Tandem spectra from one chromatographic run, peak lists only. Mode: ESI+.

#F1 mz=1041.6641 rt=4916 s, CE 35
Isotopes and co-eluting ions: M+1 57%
447.7634/2
503.4148/26
504.4282/46
505.4769/17
521.3353/55
522.3480/100
523.4944/63
535.5878/4
536.2874/3
537.6033/9
593.0104/2
625.3181/4
626.3527/5
627.2640/7
785.3333/2
879.6718/2
909.3250/2
983.4626/5

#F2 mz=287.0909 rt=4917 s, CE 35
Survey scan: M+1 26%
201.0065/4
203.0112/100
215.0795/2
255.0979/2
269.0805/2
278.1536/2

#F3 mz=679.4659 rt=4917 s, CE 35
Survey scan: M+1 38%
261.9900/19
271.0745/84
387.7516/16
481.5158/17
502.4106/35
505.1570/37
517.5627/18
519.3372/31
539.3406/31
545.3561/24
549.1670/19
575.3932/100
591.0444/30
593.1167/27
605.1403/30
619.2877/48
633.0467/21
661.4625/53

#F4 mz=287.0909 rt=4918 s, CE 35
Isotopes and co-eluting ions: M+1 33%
201.0193/3
202.1741/7
202.9955/100
215.1659/2
255.0573/1
268.2738/3
269.1433/2

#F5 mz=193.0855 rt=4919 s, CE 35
102.9627/1
104.9659/5
107.0164/3
131.0608/1
133.0407/3
135.0860/19
137.0179/3
139.0137/6
147.0530/2
147.9998/2
149.0645/1
151.0235/8
152.0343/5
161.0826/10
163.0416/100
164.9993/64
174.9981/6

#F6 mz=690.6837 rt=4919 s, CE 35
256.2689/38
300.1674/37
309.0518/100
349.2595/43
391.9500/44
501.9985/38
507.1778/41
521.4172/51
523.4280/44
575.3090/68
578.7359/73
602.6346/49
619.2479/72
637.3206/70
654.3994/62
658.1118/36
670.8053/56
673.2285/56

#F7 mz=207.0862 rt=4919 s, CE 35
69.0021/3
88.9704/20
111.0425/7
128.8790/24
133.0074/41
144.9699/25
146.9053/23
149.0168/11
151.0405/72
161.0057/7
163.0653/4
165.0389/7
175.0697/5
176.2182/18
177.0770/59
179.0613/21
189.0158/100
192.0598/11

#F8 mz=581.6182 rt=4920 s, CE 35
197.1885/13
309.1116/11
338.9714/23
392.2134/10
397.0291/26
419.3728/17
423.2202/13
449.4085/22
451.4725/15
478.2563/15
479.6512/12
505.4683/14
521.4415/55
522.8759/31
537.1888/21
545.3161/18
549.3939/12
563.4175/100

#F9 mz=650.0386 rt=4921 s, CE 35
271.2413/14
303.0554/12
385.0305/14
412.1335/13
475.2701/31
519.3431/18
534.2098/14
543.3151/21
571.4747/17
589.3152/15
590.9010/24
593.4057/25
604.1075/12
605.1490/14
617.3929/16
631.2080/100
632.0854/65
632.8336/15

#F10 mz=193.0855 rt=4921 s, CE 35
105.0128/4
106.9232/4
131.0245/1
133.0368/3
134.9975/20
137.0295/3
139.0466/5
146.9487/2
147.9427/2
149.1217/1
151.0338/8
152.0181/4
160.9702/10
163.0036/100
164.9536/60
175.0975/5

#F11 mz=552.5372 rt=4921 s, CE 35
183.0978/12
246.2404/14
265.1426/21
302.3406/13
401.7324/16
433.3201/12
486.0446/17
492.0829/29
492.7761/25
493.7514/14
495.4702/12
499.0285/35
508.7017/13
516.3552/72
521.2283/19
522.5099/43
534.2999/100
535.3724/74

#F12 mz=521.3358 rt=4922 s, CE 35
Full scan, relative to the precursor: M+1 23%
185.0424/27
503.3069/100

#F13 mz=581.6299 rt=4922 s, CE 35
259.0189/33
279.2211/27
287.2237/47
309.0272/22
323.1200/32
381.1499/32
435.5017/27
441.8509/23
449.2416/46
451.4711/26
469.3531/23
479.2836/40
481.7390/29
521.1982/56
535.5594/29
537.3986/23
563.2953/100
564.3819/41

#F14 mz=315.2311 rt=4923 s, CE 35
144.9431/5
161.2095/7
173.1979/10
175.1162/53
185.0889/9
225.1456/12
240.7963/7
255.1638/46
265.1925/19
269.2345/13
271.1954/26
272.1070/12
279.1410/7
283.2175/86
287.3526/11
297.2532/100
300.2891/26
304.1625/6

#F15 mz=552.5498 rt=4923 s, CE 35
161.1189/11
300.2149/13
303.8095/13
317.2556/13
332.1753/29
381.1110/12
393.9835/11
395.3122/18
416.3353/10
420.4413/22
448.1550/13
466.3093/20
467.5394/12
515.5439/10
516.6942/37
520.1218/22
534.4755/100
535.3683/39

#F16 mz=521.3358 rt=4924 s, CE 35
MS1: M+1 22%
185.0188/28
503.3455/100

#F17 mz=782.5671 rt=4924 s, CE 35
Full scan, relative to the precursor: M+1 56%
449.3840/18
502.4382/85
520.1454/100
540.8948/22
576.0533/29
644.0458/28
655.2100/17
674.5146/26
676.7816/26
684.4216/19
700.2562/21
709.4368/23
722.1158/24
733.0416/18
735.7377/20
746.5957/26
751.2365/22
764.4528/63

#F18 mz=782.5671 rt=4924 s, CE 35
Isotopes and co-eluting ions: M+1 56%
271.1092/17
279.1223/13
429.2483/15
453.1893/9
469.1678/11
502.1142/15
507.1093/9
521.3102/23
591.1850/17
603.7444/16
651.2192/41
667.1717/9
702.3837/24
723.4825/22
733.3069/11
739.3944/21
746.9959/17
765.2991/100

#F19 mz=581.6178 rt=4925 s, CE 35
221.1596/34
323.3673/23
369.0137/21
381.0972/37
395.1144/21
435.3694/24
449.3400/32
465.3693/22
521.3478/19
523.4503/36
535.2685/35
537.2734/18
541.5869/19
542.3484/16
545.5715/33
546.2243/24
563.2249/100
564.2493/47

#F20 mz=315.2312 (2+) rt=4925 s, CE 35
119.1445/10
144.9977/8
159.0057/13
175.1707/76
199.1939/11
209.0894/11
226.9644/8
255.2207/49
265.2258/17
269.2702/9
271.0481/20
273.0937/21
279.1430/11
283.1960/88
287.2820/14
296.3676/48
297.1862/100
300.1952/37

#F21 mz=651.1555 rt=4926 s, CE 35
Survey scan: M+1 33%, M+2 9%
271.0687/100
403.1348/2
433.1101/4
475.1994/4
501.3135/1
519.0591/59
565.1062/6
633.2282/2

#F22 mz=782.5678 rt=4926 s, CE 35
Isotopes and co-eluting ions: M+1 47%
251.2124/16
271.0536/35
391.3772/12
405.3458/18
425.0572/16
449.0528/15
475.4387/21
503.4621/49
519.0496/73
520.4775/14
521.3230/19
553.3463/31
591.6386/13
651.1219/100
695.3747/19
697.1387/22
737.5187/12
765.4072/36

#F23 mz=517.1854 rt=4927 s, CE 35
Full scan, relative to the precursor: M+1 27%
232.0920/14
245.1057/12
265.9561/12
283.2695/15
324.8525/20
343.3193/18
365.2512/24
369.3166/25
381.3995/16
443.1747/37
446.1467/56
456.8434/12
467.3788/13
489.1249/12
497.4822/12
498.8730/100
508.4185/16
509.1716/34

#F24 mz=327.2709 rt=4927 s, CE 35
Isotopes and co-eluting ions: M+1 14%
98.8647/5
174.8991/12
186.9885/4
197.0381/4
205.1016/4
219.1873/4
241.0629/4
250.9352/35
252.8834/58
255.1926/7
269.1989/4
271.1181/6
283.1911/12
293.1894/9
297.1193/11
301.2234/7
311.3272/100
314.1869/4

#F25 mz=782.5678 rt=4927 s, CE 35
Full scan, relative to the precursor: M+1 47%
272.1648/2
404.4002/3
434.3770/2
504.3542/2
519.3267/2
520.1095/2
541.0350/2
583.5276/1
604.3867/18
622.4384/100
639.1814/1
652.2056/6
662.1326/1
722.3436/2
723.6151/1
748.5810/2
749.3146/2
766.1827/8

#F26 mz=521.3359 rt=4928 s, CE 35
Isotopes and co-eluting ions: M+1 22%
185.0488/31
186.1361/6
503.5262/11
504.3580/100

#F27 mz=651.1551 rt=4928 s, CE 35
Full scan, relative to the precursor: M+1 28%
271.1511/100
313.1640/1
403.2328/3
433.1207/5
475.2355/3
519.0940/64
565.1003/6
632.5964/2

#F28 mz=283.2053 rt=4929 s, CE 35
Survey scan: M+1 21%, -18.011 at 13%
135.0990/7
149.1108/11
159.0397/7
171.1010/7
173.1246/13
183.2147/8
195.0802/8
209.1702/17
213.0211/16
223.0968/14
225.1543/18
227.1856/16
237.1030/15
239.1863/7
241.2346/11
247.2241/7
255.2432/44
265.2319/100

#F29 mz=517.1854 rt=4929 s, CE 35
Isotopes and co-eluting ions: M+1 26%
199.0351/22
248.2328/52
255.2215/29
271.0547/38
291.1511/97
310.2844/21
323.0134/100
328.8068/24
361.4011/33
391.1780/31
405.3093/16
417.3674/23
437.1978/21
458.0442/20
470.8616/29
480.1770/19
499.0137/94
508.0229/71

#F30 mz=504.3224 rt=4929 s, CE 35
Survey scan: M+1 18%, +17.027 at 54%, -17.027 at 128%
182.0174/7
194.9912/5
199.0107/3
203.1558/3
207.1942/8
250.9214/7
264.2415/4
271.1957/7
282.3339/4
356.3376/5
382.3637/5
388.2322/3
404.7188/4
442.7861/4
444.3332/100
468.4727/8
486.3764/20
487.1906/43

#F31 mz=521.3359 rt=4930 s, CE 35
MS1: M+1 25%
184.9779/34
186.0586/7
503.5425/23
504.4108/100

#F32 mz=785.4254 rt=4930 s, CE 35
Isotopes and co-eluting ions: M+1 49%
604.7640/1
605.4512/15
623.3007/100
767.4185/2

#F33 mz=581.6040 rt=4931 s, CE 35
259.2031/18
287.2527/63
297.1511/17
373.1194/25
395.3628/29
411.8996/28
449.0626/21
479.4463/22
497.1649/31
499.2613/26
507.2079/23
515.1227/16
519.3325/18
538.2327/18
545.2762/25
562.4807/42
563.3215/100
581.5978/21

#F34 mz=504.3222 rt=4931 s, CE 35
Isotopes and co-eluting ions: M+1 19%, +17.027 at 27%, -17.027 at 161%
234.1298/8
278.9186/9
314.0202/13
329.1934/30
355.8917/14
381.0667/12
384.3649/12
390.9709/11
443.1629/27
444.2837/37
445.1715/15
446.2215/15
450.4317/10
458.2787/22
459.3128/14
460.4864/11
468.7393/75
487.4869/100

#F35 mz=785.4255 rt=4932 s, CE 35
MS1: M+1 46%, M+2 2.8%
605.3528/16
623.2943/100
767.2630/2

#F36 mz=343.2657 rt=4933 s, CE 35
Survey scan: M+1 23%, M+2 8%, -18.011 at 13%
109.0773/1
123.1206/1
134.9581/1
249.1777/1
301.2410/2
307.1401/7
325.1791/100

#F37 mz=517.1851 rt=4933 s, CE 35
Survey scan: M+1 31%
185.1837/23
255.3095/18
285.3127/21
292.1521/22
298.3075/21
323.0997/19
324.3990/63
360.2441/29
375.3694/20
388.9672/28
392.1542/18
422.4355/26
431.4239/23
460.8891/26
486.9962/35
491.0986/20
499.2988/26
500.5772/100

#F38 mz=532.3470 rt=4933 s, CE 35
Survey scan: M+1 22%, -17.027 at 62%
150.9558/21
225.1544/92
235.0441/28
261.1912/28
262.1316/26
315.1893/20
322.3502/41
337.0984/32
353.0751/57
375.2134/20
440.2233/38
457.8237/35
483.2475/24
487.0519/75
489.4592/18
500.4037/46
514.4799/100
515.3207/56

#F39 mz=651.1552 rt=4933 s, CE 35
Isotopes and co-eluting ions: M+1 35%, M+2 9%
271.0309/89
272.0745/100
367.0581/2
404.0129/4
433.4623/2
434.1992/3
464.7292/2
475.1054/1
476.1725/4
484.0089/2
519.2623/29
520.1255/80
564.9022/2
565.8653/4
566.4973/6
590.9166/2
616.3570/3
633.9854/8

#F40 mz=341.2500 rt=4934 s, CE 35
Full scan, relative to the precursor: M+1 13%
122.9590/1
247.3028/2
301.1098/2
307.2048/5
314.3181/2
325.1447/100

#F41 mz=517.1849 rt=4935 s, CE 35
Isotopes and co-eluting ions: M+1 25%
271.0579/22
295.3026/20
323.1004/76
324.2297/100
329.2124/17
361.1227/23
369.0528/15
375.3481/19
417.0414/20
430.3006/18
431.4015/59
452.9421/20
460.5113/28
472.0673/17
473.8233/47
487.1523/87
499.4269/49
500.3970/53

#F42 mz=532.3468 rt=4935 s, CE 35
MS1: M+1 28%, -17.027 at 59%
191.1200/9
225.2613/46
250.2042/13
282.1799/9
296.9452/21
306.1979/9
338.3412/10
431.3659/15
436.9266/11
481.3701/11
483.3240/8
486.4225/17
487.2960/32
496.1431/9
497.0848/13
501.4255/12
514.5234/100
515.3923/17

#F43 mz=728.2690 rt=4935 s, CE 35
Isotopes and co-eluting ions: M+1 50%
249.1427/24
397.2981/35
403.3662/26
460.4490/34
470.4784/31
523.2227/29
531.1548/49
535.1703/26
598.4884/100
646.4507/32
674.9701/63
676.0405/58
683.0816/32
686.8996/28
696.4204/30
709.6530/30
710.3464/69
712.6661/27

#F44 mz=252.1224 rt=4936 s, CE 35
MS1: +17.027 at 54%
94.9583/4
103.1398/2
128.9050/6
150.9947/61
161.0298/3
177.1856/2
182.1474/4
184.8636/2
190.1648/2
193.0984/100
207.0190/2
210.1079/5
223.9826/5
225.0976/4
234.0256/26
236.1363/2
236.9562/3
238.1673/15

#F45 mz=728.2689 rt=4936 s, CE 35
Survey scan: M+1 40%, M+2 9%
323.3071/16
437.1106/22
442.4246/18
465.3513/26
512.9241/22
531.3888/59
532.9464/24
567.5321/24
575.4752/19
583.7975/24
595.0678/16
598.2495/29
647.3502/19
675.3356/43
686.2163/19
709.3704/100
710.1988/70
712.8215/38

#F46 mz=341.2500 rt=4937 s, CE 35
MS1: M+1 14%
107.0877/2
109.0845/3
121.0581/2
135.1143/4
147.0101/1
149.0714/3
157.0256/2
161.0203/2
175.0356/1
183.0872/1
217.2041/2
231.1560/2
245.1444/2
283.2124/1
299.2028/2
305.3113/3
313.2768/1
323.1662/100

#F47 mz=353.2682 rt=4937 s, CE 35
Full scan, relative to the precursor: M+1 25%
149.0473/4
163.1158/6
187.1603/5
201.2292/5
217.0999/6
219.2671/5
221.0763/5
243.2729/16
261.2764/100
263.3168/5
265.1887/4
279.2386/23
295.0838/7
311.2367/4
325.3351/8
335.2536/68
336.2454/5
338.3669/4

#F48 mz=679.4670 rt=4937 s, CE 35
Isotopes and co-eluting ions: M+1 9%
271.0728/61
297.2635/16
301.1028/20
305.3629/11
327.2224/12
423.4250/16
444.2842/17
485.2363/15
494.1906/12
495.5002/18
502.3753/15
519.1547/21
593.2826/25
621.3499/28
629.4360/17
635.1350/16
643.3879/21
661.2759/100

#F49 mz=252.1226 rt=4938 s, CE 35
123.0722/2
151.0246/87
167.0217/3
179.1534/2
182.1212/2
193.0910/100
194.1558/2
196.2254/3
206.1642/6
206.9505/2
210.2286/5
220.2222/3
224.1794/9
224.9324/9
234.1548/18
235.1455/3
236.9957/5
237.9459/15

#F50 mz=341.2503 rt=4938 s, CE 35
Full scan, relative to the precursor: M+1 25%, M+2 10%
107.0290/2
109.0850/2
121.0327/3
135.0025/3
147.0024/2
149.0265/3
161.0635/1
173.1053/1
189.1080/2
205.1217/1
217.1744/2
231.0757/2
245.2933/1
283.1727/1
299.2179/3
305.3584/2
313.2182/1
323.1958/100

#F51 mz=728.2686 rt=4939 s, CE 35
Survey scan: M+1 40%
320.0174/38
359.1968/16
454.8359/15
480.9854/26
531.3630/37
532.3635/43
594.6311/37
599.3248/71
613.3552/18
637.8961/24
659.6148/17
669.4737/27
681.9634/18
683.0717/36
692.9217/24
706.3143/24
710.3574/100
711.3140/47

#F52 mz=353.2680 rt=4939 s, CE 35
109.0231/6
163.1087/7
177.1934/7
215.2000/7
243.2612/23
253.0724/11
261.1957/100
265.1391/12
275.1110/7
279.2975/11
295.2943/11
307.3485/10
309.2271/6
310.6656/6
325.0708/9
335.2387/66
336.2336/9
337.9762/7

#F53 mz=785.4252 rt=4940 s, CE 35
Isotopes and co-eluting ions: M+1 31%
605.4428/5
606.3815/16
623.5809/38
624.3904/100
750.2918/1
768.3423/2

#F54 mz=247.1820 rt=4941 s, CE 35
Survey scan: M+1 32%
97.0808/3
104.9562/62
121.1041/1
122.9546/100
125.1182/3
143.0953/2
149.0455/19
163.0322/1
191.1144/3
205.0938/2
219.0788/1
229.0747/6
231.9684/6

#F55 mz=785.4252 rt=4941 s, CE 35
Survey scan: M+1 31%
287.0695/2
605.3033/2
606.2827/3
607.3513/17
623.3181/11
624.3313/22
625.3646/100
769.4780/3

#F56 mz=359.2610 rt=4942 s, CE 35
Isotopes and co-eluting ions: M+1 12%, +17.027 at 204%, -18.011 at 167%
102.1381/1
106.0071/4
107.1429/3
191.0997/1
232.1798/1
257.2997/2
271.1691/2
283.2667/3
285.0513/4
286.3127/2
296.3398/3
301.0361/2
314.3013/7
327.0828/2
329.1452/9
331.1134/2
340.3518/100
341.3926/54

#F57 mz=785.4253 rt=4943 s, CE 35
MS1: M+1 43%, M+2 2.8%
605.5943/5
606.3736/14
623.3167/22
624.3343/100
768.4685/2

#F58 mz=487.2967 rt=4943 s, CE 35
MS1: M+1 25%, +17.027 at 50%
263.2381/1
307.2493/1
325.2226/1
355.2819/1
375.2507/38
381.1986/1
421.3098/1
431.1761/100
450.7912/2
469.4288/4

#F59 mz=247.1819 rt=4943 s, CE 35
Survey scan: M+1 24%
97.0253/2
104.9381/68
122.9341/100
125.0438/3
131.0803/1
143.0784/2
148.9533/18
191.0856/3
205.0769/3
219.1409/1
229.0670/5
232.0584/3

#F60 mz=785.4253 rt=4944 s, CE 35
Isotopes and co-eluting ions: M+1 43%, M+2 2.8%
286.9188/1
605.3593/1
606.6140/6
607.4708/15
623.3834/10
624.5935/30
625.3769/100
769.1033/2

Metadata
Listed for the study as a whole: Petroselinum crispum, blank sample
Mass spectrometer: LTQ-FT (Thermo Fisher Scientific)
Run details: cultivar: Paramount; treatment: greenhouse grown, 15N labeled; organism: Petroselinum crispum; tissue: shoot
Dataset: LC-MS analysis of parsley
